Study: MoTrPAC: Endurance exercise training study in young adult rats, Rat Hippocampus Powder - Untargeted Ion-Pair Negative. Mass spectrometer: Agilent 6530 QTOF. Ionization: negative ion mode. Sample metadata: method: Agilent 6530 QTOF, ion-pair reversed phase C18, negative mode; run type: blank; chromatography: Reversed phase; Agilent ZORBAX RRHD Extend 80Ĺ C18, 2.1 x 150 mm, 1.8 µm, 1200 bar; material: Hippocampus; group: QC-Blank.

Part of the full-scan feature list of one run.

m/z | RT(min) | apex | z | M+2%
602.337 | 14.64 | 1.0e3 | - | -
1183.029 | 14.64 | 9.9e2 | - | -
900.009 | 14.64 | 9.6e2 | - | -
1117.242 | 14.64 | 8.8e2 | - | -
1065.031 | 14.64 | 8.7e2 | - | -
1043.022 | 14.64 | 8.4e2 | - | -
1049.009 | 14.64 | 8.2e2 | - | -
1035.034 | 14.64 | 7.9e2 | - | -
1147.019 | 14.64 | 7.8e2 | - | -
1157.185 | 14.64 | 7.6e2 | - | -
999.017 | 14.64 | 6.8e2 | - | -
554.454 | 14.66 | 1.8e3 | - | -
468.283 | 14.66 | 1.8e3 | 1 | -
1102.026 | 14.66 | 1.7e3 | - | -
483.125 | 14.66 | 1.5e3 | - | -
1096.030 | 14.66 | 1.4e3 | - | -
1028.027 | 14.66 | 1.3e3 | - | -
1064.461 | 14.66 | 1.3e3 | - | -
551.321 | 14.66 | 1.3e3 | - | -
1137.023 | 14.66 | 1.2e3 | - | -
1022.018 | 14.66 | 1.1e3 | - | -
1160.046 | 14.66 | 1.1e3 | - | -
1188.044 | 14.66 | 1.1e3 | - | -
1060.021 | 14.66 | 1.1e3 | - | -
558.295 | 14.66 | 1.1e3 | - | -
1078.031 | 14.66 | 1.1e3 | - | -
1116.030 | 14.66 | 1.0e3 | - | -
1173.037 | 14.66 | 8.1e2 | - | -
934.013 | 14.66 | 7.9e2 | - | -
1085.039 | 14.66 | 7.6e2 | - | -
1192.035 | 14.68 | 1.8e3 | 1 | 74
398.147 | 14.68 | 1.7e3 | - | -
565.333 | 14.68 | 1.5e3 | 1 | -
1118.033 | 14.68 | 1.4e3 | - | -
1164.038 | 14.68 | 1.3e3 | - | -
1014.019 | 14.68 | 1.2e3 | 1 | -
578.377 | 14.68 | 1.0e3 | - | -
1055.037 | 14.68 | 9.7e2 | - | -
648.101 | 14.68 | 9.6e2 | - | -
645.128 | 14.68 | 9.2e2 | - | -
882.614 | 14.68 | 8.3e2 | - | -
1129.022 | 14.68 | 8.1e2 | - | -
1041.014 | 14.68 | 8.0e2 | - | -
977.026 | 14.68 | 6.9e2 | - | -
314.172 | 14.69 | 1.9e3 | - | -
822.038 | 14.69 | 1.8e3 | - | -
992.004 | 14.69 | 1.7e3 | - | -
1112.038 | 14.69 | 1.5e3 | - | -
607.379 | 14.69 | 1.5e3 | - | -
868.564 | 14.69 | 1.1e3 | - | -
956.018 | 14.69 | 1.0e3 | - | -
1072.217 | 14.69 | 1.0e3 | - | -
1084.229 | 14.69 | 1.0e3 | - | -
1153.031 | 14.69 | 9.7e2 | - | -
966.016 | 14.69 | 9.1e2 | - | -
1073.024 | 14.69 | 8.1e2 | - | -
892.003 | 14.69 | 7.8e2 | - | -
601.423 | 14.69 | 7.1e2 | - | -
950.024 | 14.69 | 7.0e2 | - | -
945.021 | 14.69 | 6.8e2 | - | -
132.924 | 14.71 | 1.6e3 | - | -
1078.014 | 14.71 | 1.3e3 | - | -
556.287 | 14.71 | 1.2e3 | - | -
1026.021 | 14.71 | 1.1e3 | - | -
1186.033 | 14.71 | 1.0e3 | - | -
1128.033 | 14.71 | 9.7e2 | - | -
1140.039 | 14.73 | 1.5e3 | - | -
1184.034 | 14.73 | 1.3e3 | - | -
1046.024 | 14.73 | 1.3e3 | - | -
1062.011 | 14.73 | 1.2e3 | - | -
1134.021 | 14.73 | 1.0e3 | - | -
1018.024 | 14.73 | 9.0e2 | - | -
999.251 | 14.73 | 7.7e2 | - | -
1149.019 | 14.73 | 6.8e2 | - | -
441.252 | 14.74 | 1.6e3 | - | -
1088.025 | 14.74 | 1.3e3 | - | -
632.278 | 14.74 | 1.1e3 | - | -
1156.034 | 14.74 | 1.1e3 | - | -
930.017 | 14.74 | 9.9e2 | - | -
637.062 | 14.74 | 8.8e2 | - | -
938.005 | 14.74 | 8.3e2 | - | -
505.340 | 14.74 | 6.9e2 | - | -
485.279 | 14.76 | 1.5e3 | - | -
1160.028 | 14.76 | 1.2e3 | - | -
1104.027 | 14.76 | 1.1e3 | - | -
307.998 | 14.76 | 9.4e2 | - | -
807.013 | 14.76 | 8.7e2 | - | -
472.338 | 14.76 | 8.4e2 | - | -
1098.017 | 14.76 | 8.3e2 | - | -
382.128 | 14.76 | 7.2e2 | - | -
1183.043 | 14.76 | 7.0e2 | - | -
552.083 | 14.76 | 7.0e2 | - | -
729.593 | 14.76 | 6.9e2 | - | -
1123.006 | 14.78 | 1.6e3 | - | -
568.270 | 14.78 | 1.3e3 | - | -
1162.019 | 14.78 | 1.2e3 | - | -
728.647 | 14.78 | 9.4e2 | - | -
1182.025 | 14.78 | 9.2e2 | - | -
62.986 | 14.78 | 9.0e2 | - | -
475.328 | 14.79 | 1.4e3 | - | -
1172.033 | 14.79 | 1.3e3 | - | -
1190.023 | 14.79 | 1.2e3 | - | -
551.326 | 14.79 | 1.2e3 | - | -
621.395 | 14.79 | 1.1e3 | - | -
1151.032 | 14.79 | 9.5e2 | - | -
653.300 | 14.79 | 9.4e2 | - | -
1194.008 | 14.79 | 8.9e2 | - | -
465.307 | 14.79 | 8.7e2 | - | -
472.259 | 14.79 | 8.0e2 | - | -
986.018 | 14.79 | 7.7e2 | - | -
1046.280 | 14.79 | 7.4e2 | - | -
1174.012 | 14.79 | 7.2e2 | - | -
1039.020 | 14.79 | 7.2e2 | - | -
491.323 | 14.81 | 1.6e3 | - | -
668.627 | 14.81 | 1.4e3 | - | -
555.303 | 14.81 | 1.3e3 | - | -
1176.011 | 14.81 | 1.1e3 | - | -
1170.032 | 14.81 | 1.1e3 | - | -
744.321 | 14.81 | 9.7e2 | - | -
1110.023 | 14.81 | 9.2e2 | - | -
1180.019 | 14.81 | 8.4e2 | 1 | -
637.360 | 14.81 | 8.4e2 | - | -
577.142 | 14.83 | 1.9e3 | - | -
579.347 | 14.83 | 1.4e3 | - | -
283.264 | 14.83 | 1.4e3 | - | -
587.371 | 14.83 | 1.2e3 | - | -
659.344 | 14.83 | 9.5e2 | - | -
1127.029 | 14.83 | 9.1e2 | - | -
662.120 | 14.83 | 8.6e2 | - | -
323.189 | 14.83 | 7.6e2 | - | -
508.313 | 14.83 | 7.3e2 | - | -
574.168 | 14.84 | 1.6e3 | - | -
1091.999 | 14.84 | 1.2e3 | - | -
571.193 | 14.84 | 9.4e2 | - | -
982.002 | 14.84 | 8.0e2 | - | -
1170.012 | 14.84 | 7.1e2 | - | -
1142.037 | 14.84 | 7.0e2 | - | -
542.306 | 14.86 | 1.2e3 | - | -
659.145 | 14.86 | 9.3e2 | - | -
1184.224 | 14.86 | 8.8e2 | - | -
1106.017 | 14.86 | 7.3e2 | 2 | -
562.362 | 14.86 | 6.8e2 | - | -
415.353 | 14.88 | 1.3e3 | - | -
388.179 | 14.88 | 1.1e3 | - | -
1131.259 | 14.88 | 1.0e3 | - | -
337.183 | 14.88 | 8.9e2 | - | -
580.354 | 14.88 | 7.1e2 | - | -
1014.271 | 14.89 | 1.5e3 | 1 | -
845.314 | 14.89 | 1.1e3 | - | -
1070.015 | 14.89 | 8.6e2 | - | -
1021.531 | 14.89 | 8.5e2 | - | -
352.246 | 14.89 | 8.5e2 | - | -
1052.037 | 14.89 | 8.2e2 | - | -
1183.223 | 14.91 | 1.8e3 | - | -
552.368 | 14.91 | 9.9e2 | - | -
1188.012 | 14.91 | 8.5e2 | - | -
914.274 | 14.91 | 8.2e2 | - | -
760.337 | 14.91 | 7.4e2 | - | -
1176.987 | 14.91 | 6.9e2 | 1 | -
435.211 | 14.93 | 1.8e3 | - | -
467.309 | 14.93 | 1.5e3 | - | -
829.296 | 14.93 | 1.5e3 | - | -
1090.990 | 14.93 | 1.5e3 | - | -
852.584 | 14.93 | 1.4e3 | - | -
477.957 | 14.93 | 8.8e2 | - | -
922.027 | 14.93 | 8.7e2 | - | -
483.903 | 14.93 | 8.0e2 | - | -
1164.018 | 14.93 | 7.3e2 | - | -
984.994 | 14.94 | 1.0e3 | - | -
1124.002 | 14.96 | 9.6e2 | - | -
529.479 | 14.96 | 7.5e2 | - | -
1174.027 | 14.96 | 6.8e2 | - | -
629.323 | 14.98 | 7.7e2 | - | -
498.312 | 14.99 | 8.8e2 | - | -
463.326 | 14.99 | 7.6e2 | - | -
554.301 | 15.01 | 2.0e3 | - | -
605.321 | 15.01 | 1.7e3 | - | -
677.404 | 15.01 | 9.0e2 | - | -
824.609 | 15.01 | 7.6e2 | - | -
1004.001 | 15.01 | 7.5e2 | - | -
542.303 | 15.02 | 9.8e2 | - | -
531.412 | 15.02 | 7.6e2 | - | -
722.040 | 15.02 | 7.5e2 | - | -
349.205 | 15.04 | 1.6e3 | - | -
568.353 | 15.04 | 1.0e3 | - | -
503.205 | 15.04 | 8.4e2 | - | -
492.320 | 15.04 | 7.6e2 | - | -
581.320 | 15.06 | 1.9e3 | 1 | -
578.345 | 15.06 | 9.7e2 | - | -
1188.978 | 15.07 | 1.7e3 | 1 | -
471.265 | 15.07 | 1.4e3 | - | -
519.365 | 15.07 | 9.6e2 | - | -
790.593 | 15.07 | 8.6e2 | 1 | -
644.351 | 15.07 | 7.5e2 | - | -
741.038 | 15.07 | 7.0e2 | - | -
376.369 | 15.09 | 1.3e3 | - | -
339.300 | 15.09 | 1.2e3 | - | -
422.206 | 15.09 | 1.0e3 | - | -
313.167 | 15.09 | 1.0e3 | - | -
565.904 | 15.09 | 9.2e2 | - | -
695.314 | 15.09 | 8.4e2 | - | -
618.299 | 15.09 | 7.3e2 | - | -
738.837 | 15.09 | 7.1e2 | - | -
508.223 | 15.11 | 1.5e3 | - | -
1075.970 | 15.11 | 1.0e3 | - | -
509.221 | 15.12 | 9.5e2 | - | -
431.990 | 15.12 | 8.2e2 | - | -
457.399 | 15.16 | 1.7e3 | - | -
494.336 | 15.16 | 1.5e3 | - | -
546.279 | 15.16 | 8.9e2 | - | -
834.047 | 15.16 | 7.7e2 | - | -
307.996 | 15.17 | 1.3e3 | - | -
723.962 | 15.17 | 7.5e2 | - | -
568.878 | 15.19 | 8.1e2 | - | -
467.288 | 15.21 | 1.2e3 | - | -
367.230 | 15.22 | 9.6e2 | - | -
805.629 | 15.22 | 7.9e2 | - | -
482.337 | 15.24 | 2.0e3 | - | -
760.429 | 15.24 | 1.9e3 | - | -
469.286 | 15.24 | 1.6e3 | - | -
513.313 | 15.24 | 1.2e3 | - | -
1139.678 | 15.24 | 9.9e2 | - | -
697.436 | 15.24 | 8.7e2 | - | -
647.908 | 15.24 | 7.0e2 | - | -
566.501 | 15.26 | 1.5e3 | - | -
1167.695 | 15.26 | 1.1e3 | - | -
824.597 | 15.26 | 8.2e2 | - | -
392.975 | 15.27 | 1.4e3 | - | -
658.838 | 15.27 | 6.8e2 | - | -
381.246 | 15.29 | 9.7e2 | - | -
298.156 | 15.29 | 8.5e2 | - | -
732.620 | 15.31 | 9.8e2 | - | -
225.996 | 15.31 | 8.2e2 | - | -
882.614 | 15.31 | 7.7e2 | - | -
636.350 | 15.32 | 1.5e3 | 1 | -
394.182 | 15.32 | 1.2e3 | - | -
391.208 | 15.32 | 1.1e3 | - | -
476.184 | 15.32 | 8.9e2 | - | -
1153.180 | 15.32 | 8.2e2 | - | -
630.516 | 15.32 | 7.8e2 | - | -
599.474 | 15.32 | 7.2e2 | - | -
569.324 | 15.32 | 6.8e2 | - | -
1152.162 | 15.34 | 1.7e3 | - | -
1067.188 | 15.34 | 1.5e3 | - | -
639.324 | 15.34 | 1.5e3 | - | -
352.247 | 15.34 | 1.2e3 | - | -
351.222 | 15.34 | 8.7e2 | - | -
650.882 | 15.34 | 7.3e2 | - | -
141.017 | 15.36 | 1.9e3 | - | -
571.334 | 15.36 | 9.3e2 | - | -
726.936 | 15.36 | 8.3e2 | - | -
993.768 | 15.36 | 7.3e2 | - | -
321.211 | 15.37 | 1.5e3 | - | -
718.013 | 15.37 | 9.8e2 | - | -
485.281 | 15.37 | 8.7e2 | - | -
510.331 | 15.37 | 6.9e2 | - | -
339.231 | 15.39 | 1.7e3 | - | -
969.721 | 15.39 | 9.1e2 | - | -
568.315 | 15.41 | 1.1e3 | - | -
838.271 | 15.42 | 1.8e3 | - | -
923.247 | 15.42 | 1.4e3 | - | -
753.291 | 15.42 | 8.9e2 | - | -
727.024 | 15.42 | 6.8e2 | - | -
668.312 | 15.44 | 1.6e3 | - | -
401.339 | 15.44 | 1.0e3 | - | -
223.020 | 15.44 | 9.7e2 | - | -
1093.197 | 15.44 | 8.0e2 | - | -
607.893 | 15.44 | 7.0e2 | - | -
544.452 | 15.46 | 2.0e3 | - | -
1008.223 | 15.46 | 1.4e3 | - | -
955.971 | 15.46 | 1.4e3 | - | -
395.248 | 15.46 | 1.1e3 | - | -
585.355 | 15.46 | 1.0e3 | - | -
1003.994 | 15.46 | 9.9e2 | - | -
352.243 | 15.46 | 9.2e2 | - | -
1089.977 | 15.46 | 8.0e2 | - | -
496.303 | 15.46 | 7.7e2 | - | -
457.402 | 15.47 | 1.9e3 | 1 | -
981.957 | 15.47 | 1.2e3 | - | -
1165.926 | 15.47 | 1.1e3 | - | -
444.308 | 15.49 | 1.4e3 | - | -
439.274 | 15.49 | 1.3e3 | - | -
225.994 | 15.49 | 1.2e3 | - | -
764.555 | 15.49 | 1.1e3 | - | -
346.297 | 15.49 | 9.6e2 | - | -
115.921 | 15.49 | 9.1e2 | - | -
828.790 | 15.51 | 1.3e3 | - | -
483.302 | 15.51 | 9.9e2 | - | -
604.920 | 15.51 | 7.7e2 | - | -
400.328 | 15.51 | 7.7e2 | - | -
418.228 | 15.51 | 7.7e2 | - | -
526.457 | 15.52 | 1.7e3 | 1 | -
280.159 | 15.52 | 1.2e3 | - | -
599.320 | 15.52 | 1.0e3 | - | -
835.048 | 15.52 | 8.8e2 | - | -
487.388 | 15.52 | 8.1e2 | - | -
883.613 | 15.52 | 7.7e2 | - | -
572.309 | 15.52 | 7.6e2 | - | -
554.298 | 15.52 | 7.4e2 | - | -
241.217 | 15.54 | 2.0e3 | - | -
132.923 | 15.54 | 1.4e3 | - | -
420.197 | 15.54 | 1.2e3 | - | -
417.222 | 15.54 | 1.1e3 | - | -
408.198 | 15.54 | 1.0e3 | - | -
741.033 | 15.54 | 9.0e2 | - | -
62.987 | 15.54 | 8.9e2 | - | -
555.287 | 15.56 | 2.0e3 | - | -
643.238 | 15.56 | 1.9e3 | 1 | -
388.210 | 15.56 | 1.8e3 | - | -
529.432 | 15.56 | 1.5e3 | - | -
424.391 | 15.56 | 1.4e3 | - | -
983.141 | 15.56 | 1.4e3 | - | -
898.169 | 15.56 | 1.3e3 | - | -
640.263 | 15.56 | 7.5e2 | - | -
492.323 | 15.56 | 7.5e2 | - | -
869.276 | 15.56 | 7.1e2 | - | -
728.213 | 15.57 | 1.5e3 | 1 | -
461.312 | 15.57 | 1.0e3 | - | -
774.872 | 15.57 | 6.9e2 | - | -
464.289 | 15.61 | 1.4e3 | - | -
520.312 | 15.61 | 9.7e2 | - | -
565.905 | 15.61 | 9.4e2 | - | -
400.324 | 15.61 | 8.6e2 | - | -
650.882 | 15.61 | 8.3e2 | - | -
341.315 | 15.61 | 7.6e2 | - | -
402.298 | 15.64 | 2.0e3 | - | -
805.620 | 15.64 | 1.0e3 | - | -
571.334 | 15.64 | 9.5e2 | - | -
644.932 | 15.64 | 8.1e2 | - | -
446.213 | 15.66 | 1.3e3 | - | -
519.941 | 15.66 | 1.2e3 | - | -
398.924 | 15.66 | 9.7e2 | - | -
470.032 | 15.66 | 9.6e2 | - | -
496.301 | 15.66 | 9.2e2 | - | -
995.974 | 15.66 | 9.0e2 | - | -
347.012 | 15.66 | 8.5e2 | - | -
618.300 | 15.66 | 7.0e2 | - | -
364.210 | 15.67 | 2.0e3 | - | -
443.241 | 15.67 | 8.9e2 | - | -
368.240 | 15.69 | 7.9e2 | - | -
637.063 | 15.71 | 9.6e2 | - | -
323.219 | 15.71 | 8.3e2 | - | -
580.120 | 15.72 | 9.5e2 | - | -
391.305 | 15.72 | 8.1e2 | - | -
267.233 | 15.74 | 8.4e2 | - | -
1123.998 | 15.74 | 7.5e2 | - | -
827.784 | 15.76 | 9.8e2 | - | -
556.314 | 15.76 | 8.2e2 | - | -
473.008 | 15.76 | 7.7e2 | - | -
692.870 | 15.76 | 7.6e2 | - | -
718.421 | 15.76 | 7.2e2 | - | -
542.302 | 15.76 | 7.0e2 | - | -
910.994 | 15.79 | 1.1e3 | - | -
1168.701 | 15.82 | 1.2e3 | - | -
548.343 | 15.82 | 7.2e2 | - | -
526.458 | 15.84 | 1.2e3 | - | -
390.308 | 15.86 | 1.5e3 | - | -
826.016 | 15.86 | 1.2e3 | - | -
920.028 | 15.86 | 1.2e3 | - | -
760.594 | 15.86 | 1.1e3 | - | -
382.131 | 15.86 | 7.6e2 | - | -
1173.953 | 15.86 | 7.5e2 | - | -
132.924 | 15.87 | 1.5e3 | - | -
883.618 | 15.87 | 7.4e2 | - | -
912.764 | 15.89 | 6.8e2 | - | -
689.896 | 15.91 | 8.1e2 | - | -
572.312 | 15.91 | 7.8e2 | - | -
1124.207 | 15.92 | 1.9e3 | - | -
225.995 | 15.94 | 8.7e2 | - | -
499.364 | 15.96 | 1.6e3 | - | -
473.007 | 15.96 | 9.2e2 | - | -
580.117 | 15.96 | 8.1e2 | - | -
715.037 | 15.96 | 7.7e2 | - | -
403.305 | 15.96 | 7.7e2 | - | -
729.910 | 15.96 | 7.1e2 | - | -
562.359 | 15.97 | 1.8e3 | 1 | -
480.310 | 15.97 | 1.0e3 | - | -
546.281 | 15.97 | 7.2e2 | - | -
679.001 | 15.97 | 6.8e2 | - | -
1039.229 | 15.99 | 1.5e3 | - | -
834.046 | 15.99 | 8.5e2 | - | -
840.285 | 16.01 | 1.9e3 | 1 | -
755.307 | 16.01 | 1.2e3 | - | -
1095.217 | 16.01 | 1.1e3 | - | -
644.934 | 16.01 | 9.4e2 | - | -
629.812 | 16.01 | 7.7e2 | - | -
997.751 | 16.01 | 7.2e2 | - | -
618.300 | 16.01 | 7.1e2 | - | -
1010.239 | 16.02 | 1.3e3 | 1 | -
1180.194 | 16.02 | 1.1e3 | - | -
981.955 | 16.02 | 9.4e2 | - | -
655.439 | 16.02 | 8.1e2 | - | -
913.768 | 16.02 | 8.0e2 | - | -
313.946 | 16.02 | 7.2e2 | - | -
667.353 | 16.04 | 8.5e2 | - | -
223.020 | 16.04 | 7.6e2 | - | -
365.266 | 16.04 | 6.8e2 | - | -
925.261 | 16.06 | 1.7e3 | - | -
510.165 | 16.06 | 1.7e3 | - | -
592.169 | 16.06 | 1.6e3 | - | -
